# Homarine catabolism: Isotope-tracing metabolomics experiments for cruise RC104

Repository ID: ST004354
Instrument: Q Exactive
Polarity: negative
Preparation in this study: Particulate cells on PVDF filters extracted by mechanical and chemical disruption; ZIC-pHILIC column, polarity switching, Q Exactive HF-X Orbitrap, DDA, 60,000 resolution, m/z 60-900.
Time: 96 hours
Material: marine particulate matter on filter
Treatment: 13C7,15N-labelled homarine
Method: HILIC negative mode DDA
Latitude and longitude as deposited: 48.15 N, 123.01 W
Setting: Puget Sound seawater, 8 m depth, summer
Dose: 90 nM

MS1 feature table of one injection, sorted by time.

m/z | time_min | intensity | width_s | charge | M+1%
236.1243 | 1.57 | 1.6e4 | 9 | - | -
113.0343 | 1.57 | 1.5e4 | 15 | - | -
281.1027 | 1.57 | 1.4e4 | 8 | - | -
173.0460 | 1.57 | 1.3e4 | 12 | - | -
347.1859 | 1.60 | 1.1e5 | 24 | 1 | 17
281.1754 | 1.60 | 6.7e4 | 23 | 1 | 19
227.0829 | 1.60 | 4.6e4 | 11 | - | -
265.1441 | 1.60 | 4.2e4 | 35 | - | -
337.2016 | 1.60 | 2.2e4 | 21 | - | -
389.1964 | 1.60 | 1.8e4 | 20 | - | -
249.1126 | 1.60 | 1.5e4 | 6 | - | -
427.0909 | 1.60 | 1.4e4 | 22 | - | -
357.1187 | 1.60 | 1.3e4 | 17 | - | -
307.1911 | 1.62 | 1.0e5 | 21 | 1 | 23
221.1176 | 1.62 | 5.9e4 | 23 | 1 | 22
171.1380 | 1.62 | 5.1e4 | 24 | - | -
165.0398 | 1.62 | 4.7e4 | 18 | - | -
229.0987 | 1.62 | 2.6e4 | 23 | - | -
313.1290 | 1.62 | 1.4e4 | 21 | - | -
280.1631 | 1.65 | 4.0e4 | 32 | - | -
379.2121 | 1.65 | 2.7e4 | 20 | - | -
345.1701 | 1.65 | 2.4e4 | 23 | - | -
503.1433 | 1.65 | 2.0e4 | 15 | - | -
162.0662 | 1.65 | 1.9e4 | 26 | - | -
433.1707 | 1.65 | 1.8e4 | 27 | - | -
405.1913 | 1.65 | 1.7e4 | 25 | - | -
315.1364 | 1.65 | 1.6e4 | 14 | - | -
311.1131 | 1.65 | 1.3e4 | 17 | - | -
277.1441 | 1.67 | 8.2e4 | 21 | 1 | 20
163.0753 | 1.67 | 3.3e4 | 31 | - | -
245.0661 | 1.67 | 3.3e4 | 25 | - | -
319.1546 | 1.67 | 3.0e4 | 21 | - | -
235.1334 | 1.67 | 2.7e4 | 28 | - | -
313.2016 | 1.67 | 2.3e4 | 22 | - | -
351.1807 | 1.67 | 1.6e4 | 30 | - | -
94.0366 | 1.67 | 1.3e4 | 9 | - | -
61.0166 | 1.69 | 7.1e4 | 12 | - | -
241.0712 | 1.69 | 2.7e4 | 23 | - | -
81.0332 | 1.69 | 1.7e4 | 40 | - | -
505.1919 | 1.69 | 1.6e4 | 19 | - | -
